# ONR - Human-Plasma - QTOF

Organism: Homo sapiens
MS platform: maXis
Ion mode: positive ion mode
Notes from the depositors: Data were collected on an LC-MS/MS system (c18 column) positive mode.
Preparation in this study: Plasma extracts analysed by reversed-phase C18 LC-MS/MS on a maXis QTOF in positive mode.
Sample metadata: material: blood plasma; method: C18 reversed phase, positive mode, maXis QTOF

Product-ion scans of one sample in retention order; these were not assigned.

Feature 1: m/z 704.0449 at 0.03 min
质荷比       相对强度
644.011   999
602.021   143
645.017   124
603.027   73

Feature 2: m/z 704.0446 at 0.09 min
质荷比       相对强度
644.012   999
645.010   171
602.024   127
582.028   74
685.970   48

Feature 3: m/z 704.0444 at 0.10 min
质荷比       相对强度
644.009   999
602.028   136
645.016   134
685.993   69
562.006   37
646.019   37
665.963   36

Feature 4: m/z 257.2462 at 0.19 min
质荷比       相对强度
158.927   999
140.916   557
84.959    274
214.916   245
176.938   180
186.922   167
232.927   128
170.928   121
198.938   107
204.933   77
216.949   62
124.939   38
194.946   37
250.935   34
112.920   33
160.960   31
96.926    29
130.933   28

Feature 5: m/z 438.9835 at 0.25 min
质荷比       相对强度
403.006   999
381.021   212
80.947    120
404.011   115
199.991   74
140.903   70
255.033   62
261.047   57
164.929   53
335.021   49
135.003   45
337.037   44
198.862   40
200.039   40
323.021   39
207.011   39
126.973   35
191.041   33

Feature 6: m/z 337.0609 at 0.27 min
质荷比       相对强度
337.061   999
279.055   774
204.023   716
132.002   499
146.018   394
203.076   372
178.007   218
175.044   207
233.050   204
221.050   151
138.051   148
261.044   146
160.033   115
217.055   114
235.066   103
247.064   81
189.059   80
103.983   61

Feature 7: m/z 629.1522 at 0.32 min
质荷比       相对强度
337.061   999
338.064   142
315.080   128
204.023   38
160.061   27
339.065   26
279.056   25
331.045   25
293.099   24
316.080   21
247.070   14
317.080   12
393.022   11
233.048   11
203.076   11
375.008   11

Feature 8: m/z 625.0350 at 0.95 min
质荷比       相对强度
622.029   999
623.032   175
540.005   111
477.989   40
558.018   35
475.993   30
393.970   24
455.988   21
541.007   16
415.972   16
331.954   14
413.978   13

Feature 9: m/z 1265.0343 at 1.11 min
质荷比       相对强度
644.013   999
645.015   223
249.062   108
646.016   48

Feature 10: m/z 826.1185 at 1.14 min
质荷比       相对强度
622.028   999
188.069   329
205.096   151
623.032   125
189.074   39
624.032   22
146.060   21
249.060   15
206.101   11
539.996   10

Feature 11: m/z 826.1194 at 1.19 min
质荷比       相对强度
622.028   999
188.069   361
205.096   140
623.032   133
189.071   43
146.060   22
206.098   17
249.061   17
540.009   16
624.043   16
144.080   11

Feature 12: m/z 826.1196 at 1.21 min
质荷比       相对强度
622.028   999
188.070   326
623.033   144
205.096   142
189.072   61
146.059   29
624.031   23
206.098   23
249.060   20
540.007   14
644.012   11
